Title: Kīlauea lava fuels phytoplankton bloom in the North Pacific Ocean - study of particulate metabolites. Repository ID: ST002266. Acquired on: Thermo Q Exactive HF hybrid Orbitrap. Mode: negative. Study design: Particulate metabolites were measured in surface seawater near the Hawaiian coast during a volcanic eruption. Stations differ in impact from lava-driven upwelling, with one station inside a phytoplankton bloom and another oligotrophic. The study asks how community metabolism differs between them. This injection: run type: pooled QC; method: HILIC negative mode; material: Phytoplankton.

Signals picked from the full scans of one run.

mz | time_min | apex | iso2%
252.942 | 10.78 | 4.9e4 | -
318.720 | 10.78 | 4.0e4 | -
314.906 | 10.79 | 2.9e5 | -
215.033 | 10.79 | 1.8e5 | -
114.919 | 10.79 | 1.7e5 | -
166.835 | 10.79 | 1.7e5 | -
170.913 | 10.79 | 1.0e5 | -
168.916 | 10.79 | 8.2e4 | -
217.030 | 10.79 | 5.1e4 | -
135.894 | 10.81 | 1.8e5 | -
195.811 | 10.81 | 1.6e5 | -
184.894 | 10.81 | 1.5e5 | -
110.934 | 10.81 | 1.4e5 | -
138.874 | 10.81 | 1.2e5 | -
186.891 | 10.81 | 1.1e5 | -
199.805 | 10.81 | 7.5e4 | -
197.808 | 10.82 | 1.7e5 | -
224.919 | 10.82 | 1.1e5 | -
168.836 | 10.82 | 9.2e4 | -
131.034 | 10.82 | 4.8e4 | -
178.815 | 10.84 | 1.7e5 | -
150.950 | 10.84 | 1.3e5 | -
170.833 | 10.84 | 1.3e5 | -
93.960 | 10.84 | 6.4e4 | -
174.828 | 10.84 | 5.1e4 | -
97.972 | 10.84 | 4.5e4 | -
152.926 | 10.84 | 4.4e4 | -
61.115 | 10.85 | 2.2e5 | -
240.896 | 10.85 | 7.9e4 | -
116.899 | 10.85 | 7.9e4 | -
147.029 | 10.85 | 5.1e4 | -
160.979 | 10.85 | 4.0e4 | -
94.956 | 10.87 | 1.4e5 | -
345.131 | 10.87 | 1.0e5 | -
227.201 | 10.87 | 4.7e4 | -
84.989 | 10.87 | 3.4e4 | -
166.927 | 10.88 | 1.9e5 | -
114.901 | 10.88 | 1.7e5 | -
168.925 | 10.88 | 9.4e4 | -
226.916 | 10.88 | 6.1e4 | -
117.040 | 10.88 | 3.7e4 | -
171.831 | 10.90 | 2.6e5 | -
60.967 | 10.90 | 1.8e5 | -
129.018 | 10.90 | 1.7e5 | -
115.039 | 10.90 | 1.4e5 | -
152.947 | 10.90 | 8.0e4 | -
174.077 | 10.90 | 8.0e4 | -
208.940 | 10.90 | 5.7e4 | -
175.061 | 10.90 | 4.8e4 | -
228.070 | 10.90 | 4.5e4 | -
210.937 | 10.90 | 4.5e4 | -
404.560 | 10.92 | 6.6e4 | -
61.115 | 10.93 | 2.5e5 | -
117.018 | 10.93 | 1.4e5 | -
120.954 | 10.93 | 8.3e4 | -
112.998 | 10.93 | 7.6e4 | -
163.043 | 10.93 | 5.4e4 | -
161.045 | 10.93 | 5.4e4 | -
172.830 | 10.95 | 7.3e4 | -
243.099 | 10.96 | 2.7e5 | -
85.028 | 10.96 | 1.0e5 | -
192.972 | 10.98 | 6.2e4 | -
150.959 | 10.98 | 5.8e4 | -
155.059 | 10.99 | 2.7e5 | -
60.869 | 10.99 | 2.2e5 | -
91.058 | 10.99 | 2.0e5 | -
88.039 | 10.99 | 1.2e5 | -
180.812 | 10.99 | 8.4e4 | -
95.975 | 10.99 | 7.9e4 | -
154.062 | 10.99 | 7.4e4 | -
103.998 | 10.99 | 6.1e4 | -
240.871 | 10.99 | 5.8e4 | -
239.140 | 10.99 | 4.7e4 | -
114.935 | 11.01 | 3.2e5 | -
88.003 | 11.01 | 7.6e4 | -
92.049 | 11.01 | 7.0e4 | -
60.973 | 11.01 | 7.0e4 | -
83.024 | 11.02 | 2.1e5 | -
142.916 | 11.02 | 1.5e5 | -
176.817 | 11.02 | 1.1e5 | -
157.050 | 11.02 | 6.2e4 | -
171.102 | 11.02 | 5.8e4 | -
116.899 | 11.06 | 8.8e4 | -
182.032 | 11.06 | 8.4e4 | -
152.035 | 11.06 | 5.8e4 | -
167.057 | 11.06 | 4.9e4 | -
224.919 | 11.07 | 6.9e4 | -
98.024 | 11.07 | 6.8e4 | -
143.071 | 11.09 | 6.6e4 | -
60.967 | 11.10 | 2.5e5 | -
79.956 | 11.10 | 1.6e5 | -
188.954 | 11.10 | 7.1e4 | -
240.896 | 11.10 | 6.2e4 | -
77.968 | 11.10 | 4.8e4 | -
60.967 | 11.12 | 1.7e5 | -
222.791 | 11.12 | 6.4e4 | -
178.037 | 11.14 | 1.8e5 | -
171.006 | 11.14 | 1.1e5 | -
151.039 | 11.14 | 6.9e4 | -
242.080 | 11.14 | 6.8e4 | -
213.074 | 11.15 | 1.8e5 | -
61.027 | 11.17 | 1.7e5 | -
114.935 | 11.18 | 2.4e5 | -
71.013 | 11.20 | 2.8e5 | -
107.035 | 11.20 | 1.2e5 | -
140.918 | 11.20 | 1.1e5 | -
96.959 | 11.20 | 6.6e4 | -
213.784 | 11.20 | 5.6e4 | -
117.040 | 11.22 | 5.6e4 | -
171.138 | 11.23 | 9.2e4 | -
60.980 | 11.23 | 9.0e4 | -
161.045 | 11.23 | 8.5e4 | -
156.000 | 11.23 | 6.6e4 | -
103.998 | 11.23 | 5.6e4 | -
112.998 | 11.25 | 8.6e4 | -
228.070 | 11.25 | 6.1e4 | -
60.869 | 11.27 | 3.2e5 | -
134.960 | 11.27 | 1.6e5 | -
72.992 | 11.27 | 8.6e4 | -
111.019 | 11.27 | 6.0e4 | -
133.017 | 11.28 | 8.0e4 | -
61.003 | 11.30 | 1.9e5 | -
172.976 | 11.30 | 7.0e4 | -
223.798 | 11.30 | 6.7e4 | -
165.040 | 11.30 | 5.0e4 | -
60.966 | 11.31 | 1.6e5 | -
227.755 | 11.31 | 1.1e5 | -
61.009 | 11.31 | 1.0e5 | -
160.979 | 11.31 | 5.2e4 | -
60.869 | 11.33 | 3.1e5 | -
224.919 | 11.33 | 6.3e4 | -
107.049 | 11.35 | 8.8e4 | -
103.039 | 11.36 | 1.1e5 | -
262.103 | 11.36 | 7.1e4 | -
114.935 | 11.38 | 2.9e5 | -
117.091 | 11.38 | 5.2e4 | -
211.038 | 11.38 | 4.9e4 | -
182.905 | 11.38 | 4.9e4 | -
87.044 | 11.40 | 2.3e5 | -
227.759 | 11.40 | 9.5e4 | -
94.963 | 11.40 | 8.5e4 | -
117.040 | 11.40 | 5.4e4 | -
99.044 | 11.40 | 4.8e4 | -
199.170 | 11.41 | 8.2e4 | -
207.953 | 11.45 | 8.1e4 | -
106.040 | 11.46 | 2.9e5 | -
92.049 | 11.46 | 8.9e4 | -
127.050 | 11.46 | 7.2e4 | -
206.163 | 11.46 | 5.9e4 | -
330.862 | 11.46 | 5.4e4 | -
114.935 | 11.48 | 3.0e5 | -
208.950 | 11.48 | 8.5e4 | -
161.045 | 11.48 | 8.4e4 | -
147.029 | 11.48 | 5.9e4 | -
61.003 | 11.51 | 1.4e5 | -
78.966 | 11.51 | 6.1e4 | -
332.860 | 11.51 | 6.0e4 | -
191.056 | 11.53 | 2.9e5 | -
227.202 | 11.53 | 5.5e4 | -
195.906 | 11.54 | 9.3e4 | -
110.934 | 11.54 | 8.5e4 | -
233.155 | 11.54 | 7.2e4 | -
111.019 | 11.54 | 5.8e4 | -
89.023 | 11.56 | 1.1e5 | -
288.910 | 11.56 | 9.8e4 | -
289.042 | 11.56 | 8.3e4 | -
152.035 | 11.56 | 7.8e4 | -
256.237 | 11.57 | 1.9e5 | -
77.969 | 11.57 | 9.0e4 | -
131.045 | 11.57 | 4.6e4 | -
92.959 | 11.59 | 2.2e5 | -
143.107 | 11.60 | 2.0e5 | -
209.934 | 11.60 | 1.2e5 | -
379.083 | 11.60 | 9.9e4 | -
166.022 | 11.60 | 8.2e4 | -
433.076 | 11.62 | 2.9e5 | -
286.913 | 11.62 | 2.2e5 | -
254.882 | 11.62 | 1.7e5 | -
168.836 | 11.62 | 7.4e4 | -
88.003 | 11.62 | 5.0e4 | -
352.147 | 11.63 | 2.9e5 | -
435.074 | 11.63 | 2.3e5 | -
232.925 | 11.63 | 2.2e5 | -
252.885 | 11.63 | 1.7e5 | -
61.036 | 11.63 | 1.6e5 | -
133.017 | 11.63 | 8.2e4 | -
173.957 | 11.63 | 7.9e4 | -
171.102 | 11.63 | 5.9e4 | -
117.091 | 11.63 | 5.1e4 | -
114.935 | 11.65 | 2.9e5 | -
388.123 | 11.65 | 1.7e5 | -
399.156 | 11.65 | 1.5e5 | -
287.126 | 11.65 | 1.2e5 | -
375.119 | 11.65 | 1.2e5 | -
391.097 | 11.65 | 9.2e4 | -
61.009 | 11.65 | 8.3e4 | -
421.036 | 11.65 | 5.8e4 | -
364.890 | 11.65 | 5.8e4 | -
61.027 | 11.67 | 1.7e5 | -
61.009 | 11.67 | 1.1e5 | -
355.155 | 11.67 | 7.4e4 | -
571.748 | 11.67 | 5.2e4 | -
331.115 | 11.68 | 2.3e5 | -
96.976 | 11.68 | 1.8e5 | -
284.268 | 11.68 | 1.5e5 | -
61.010 | 11.68 | 1.0e5 | -
61.004 | 11.68 | 8.1e4 | -
272.884 | 11.68 | 6.9e4 | -
151.039 | 11.70 | 6.2e4 | -
264.944 | 11.71 | 5.9e4 | -
95.979 | 11.73 | 2.8e5 | -
85.028 | 11.73 | 9.7e4 | -
61.020 | 11.73 | 7.6e4 | -
222.930 | 11.76 | 2.1e5 | -
164.939 | 11.76 | 1.1e5 | -
116.899 | 11.76 | 5.2e4 | -
188.954 | 11.78 | 1.1e5 | -
150.937 | 11.78 | 1.0e5 | -
272.925 | 11.78 | 9.8e4 | -
60.974 | 11.78 | 8.0e4 | -
199.170 | 11.78 | 6.3e4 | -
96.959 | 11.78 | 6.1e4 | -
114.935 | 11.79 | 3.0e5 | -
141.001 | 11.79 | 1.3e5 | -
167.057 | 11.79 | 5.1e4 | -
60.957 | 11.82 | 2.0e5 | -
214.080 | 11.84 | 2.3e5 | -
74.024 | 11.84 | 2.0e5 | -
350.868 | 11.84 | 1.5e5 | -
188.981 | 11.84 | 1.0e5 | -
78.966 | 11.84 | 5.3e4 | -
140.965 | 11.86 | 9.1e4 | -
94.963 | 11.86 | 8.9e4 | -
107.035 | 11.87 | 1.9e5 | -
61.027 | 11.87 | 1.8e5 | -
60.947 | 11.87 | 1.8e5 | -
109.040 | 11.87 | 1.4e5 | -
184.007 | 11.87 | 8.6e4 | -
61.010 | 11.87 | 8.3e4 | -
240.871 | 11.87 | 6.7e4 | -
283.630 | 11.87 | 6.6e4 | -
87.008 | 11.87 | 6.1e4 | -
150.950 | 11.87 | 5.5e4 | -
88.003 | 11.89 | 6.5e4 | -
151.039 | 11.89 | 4.3e4 | -
98.024 | 11.90 | 8.9e4 | -
149.962 | 11.90 | 7.9e4 | -
139.032 | 11.94 | 1.9e5 | -
150.959 | 11.94 | 8.8e4 | -
64.000 | 11.94 | 7.4e4 | -
346.057 | 11.95 | 2.0e5 | -
60.967 | 11.95 | 1.9e5 | -
227.758 | 11.95 | 1.3e5 | -
61.008 | 11.95 | 1.2e5 | -
172.976 | 11.95 | 7.5e4 | -
156.000 | 11.98 | 7.6e4 | -
152.035 | 11.98 | 6.8e4 | -
199.170 | 12.00 | 8.1e4 | -
94.956 | 12.00 | 7.0e4 | -
174.889 | 12.03 | 2.1e5 | -
133.017 | 12.03 | 1.0e5 | -
115.003 | 12.03 | 8.1e4 | -
89.023 | 12.03 | 7.9e4 | -
116.933 | 12.05 | 1.9e5 | -
145.051 | 12.05 | 1.3e5 | -
147.029 | 12.05 | 8.3e4 | -
77.968 | 12.05 | 8.3e4 | -
135.894 | 12.05 | 5.5e4 | -
206.163 | 12.05 | 5.2e4 | -
214.048 | 12.06 | 2.5e5 | -
94.963 | 12.06 | 9.7e4 | -
60.967 | 12.08 | 1.9e5 | -
191.975 | 12.11 | 7.6e4 | -
228.070 | 12.11 | 6.7e4 | -
61.002 | 12.13 | 2.1e5 | -
61.027 | 12.13 | 1.8e5 | -
151.039 | 12.13 | 6.9e4 | -
118.965 | 12.14 | 1.5e5 | -
176.956 | 12.14 | 8.1e4 | -
112.998 | 12.14 | 5.2e4 | -
129.055 | 12.16 | 7.8e4 | -
192.972 | 12.16 | 6.5e4 | -
128.034 | 12.17 | 2.6e5 | -
213.074 | 12.17 | 2.0e5 | -
60.957 | 12.17 | 1.8e5 | -
61.036 | 12.17 | 1.5e5 | -
188.056 | 12.19 | 1.7e5 | -
117.928 | 12.19 | 1.1e5 | -
84.008 | 12.19 | 8.0e4 | -
161.045 | 12.19 | 8.0e4 | -
94.963 | 12.21 | 6.7e4 | -
61.004 | 12.22 | 1.2e5 | -
221.801 | 12.24 | 5.0e4 | -
61.009 | 12.27 | 1.2e5 | -
60.976 | 12.27 | 1.1e5 | -
99.925 | 12.27 | 1.0e5 | -
94.956 | 12.27 | 7.6e4 | -
317.985 | 12.27 | 6.8e4 | -
110.984 | 12.28 | 2.9e5 | -
259.994 | 12.28 | 1.3e5 | -
332.860 | 12.28 | 8.3e4 | -
267.073 | 12.28 | 7.7e4 | -
222.791 | 12.28 | 6.8e4 | -
78.958 | 12.32 | 3.1e5 | -
244.016 | 12.32 | 1.3e5 | -
227.759 | 12.32 | 1.2e5 | -
111.019 | 12.32 | 8.4e4 | -
202.003 | 12.33 | 2.5e5 | -
176.956 | 12.35 | 7.4e4 | -
194.997 | 12.37 | 1.3e5 | -
191.975 | 12.41 | 5.9e4 | -
61.036 | 12.43 | 1.5e5 | -
94.956 | 12.43 | 6.7e4 | -
212.132 | 12.43 | 4.4e4 | -
89.023 | 12.44 | 7.4e4 | -
114.935 | 12.46 | 2.9e5 | -
391.097 | 12.46 | 9.6e4 | -
212.835 | 12.46 | 5.8e4 | -
60.974 | 12.47 | 1.5e5 | -
169.833 | 12.47 | 1.4e5 | -
61.009 | 12.47 | 1.3e5 | -
341.109 | 12.47 | 1.1e5 | -
352.147 | 12.49 | 2.7e5 | -
283.630 | 12.49 | 6.9e4 | -
433.076 | 12.51 | 1.5e5 | -
435.074 | 12.51 | 1.5e5 | -
391.124 | 12.51 | 1.2e5 | -
375.119 | 12.51 | 1.2e5 | -
131.034 | 12.51 | 7.9e4 | -
399.155 | 12.52 | 1.2e5 | -
60.980 | 12.52 | 1.1e5 | -
161.045 | 12.52 | 7.1e4 | -
214.832 | 12.52 | 6.4e4 | -
151.039 | 12.52 | 6.2e4 | -
114.935 | 12.54 | 3.0e5 | -
60.967 | 12.57 | 2.0e5 | -
110.984 | 12.57 | 1.6e5 | -
61.009 | 12.57 | 9.1e4 | -
172.010 | 12.57 | 7.6e4 | -
171.831 | 12.57 | 6.4e4 | -
102.055 | 12.58 | 5.5e4 | -
227.755 | 12.60 | 1.1e5 | -
314.882 | 12.60 | 8.1e4 | -
129.055 | 12.62 | 5.9e4 | -
134.960 | 12.63 | 1.0e5 | -
176.817 | 12.63 | 6.0e4 | -
191.975 | 12.65 | 8.2e4 | -
214.933 | 12.68 | 5.7e4 | -
223.798 | 12.69 | 8.8e4 | -
199.170 | 12.69 | 7.4e4 | -
117.040 | 12.71 | 8.6e4 | -
94.956 | 12.71 | 7.6e4 | -
172.976 | 12.73 | 8.8e4 | -
156.000 | 12.73 | 7.6e4 | -
151.039 | 12.74 | 6.0e4 | -
234.948 | 12.74 | 5.6e4 | -
91.021 | 12.76 | 1.8e5 | -
213.074 | 12.77 | 2.4e5 | -
60.975 | 12.77 | 1.1e5 | -
233.155 | 12.77 | 8.7e4 | -
264.943 | 12.77 | 7.9e4 | -
258.911 | 12.77 | 6.3e4 | -
114.935 | 12.79 | 3.0e5 | -
312.876 | 12.79 | 5.7e4 | -
60.967 | 12.80 | 3.1e5 | -
127.896 | 12.80 | 1.7e5 | -
192.972 | 12.80 | 1.2e5 | -
98.024 | 12.80 | 7.6e4 | -
83.024 | 12.82 | 2.4e5 | -
61.036 | 12.85 | 9.5e4 | -
171.831 | 12.85 | 7.7e4 | -
232.925 | 12.85 | 5.7e4 | -
166.927 | 12.87 | 7.4e4 | -
283.880 | 12.88 | 8.2e4 | -
199.170 | 12.88 | 6.1e4 | -
60.869 | 12.90 | 3.1e5 | -
222.791 | 12.90 | 5.1e4 | -
114.935 | 12.91 | 3.0e5 | -
85.028 | 12.91 | 8.7e4 | -
61.027 | 12.93 | 2.0e5 | -
188.981 | 12.93 | 5.3e4 | -
60.974 | 12.95 | 9.7e4 | -
156.000 | 12.95 | 6.7e4 | -
77.053 | 12.96 | 2.8e5 | -
137.940 | 12.96 | 9.0e4 | -
147.029 | 12.98 | 1.5e5 | -
132.056 | 12.98 | 1.1e5 | -
60.957 | 13.01 | 2.0e5 | -
150.959 | 13.01 | 1.2e5 | -
314.882 | 13.01 | 9.0e4 | -
94.956 | 13.01 | 6.0e4 | -
146.045 | 13.03 | 5.6e4 | -
221.801 | 13.03 | 5.0e4 | -
214.082 | 13.04 | 2.1e5 | -
323.029 | 13.04 | 9.9e4 | -
117.091 | 13.04 | 7.8e4 | -
151.039 | 13.06 | 5.7e4 | -
76.990 | 13.07 | 3.1e5 | -
89.023 | 13.07 | 7.9e4 | -
60.975 | 13.09 | 1.0e5 | -
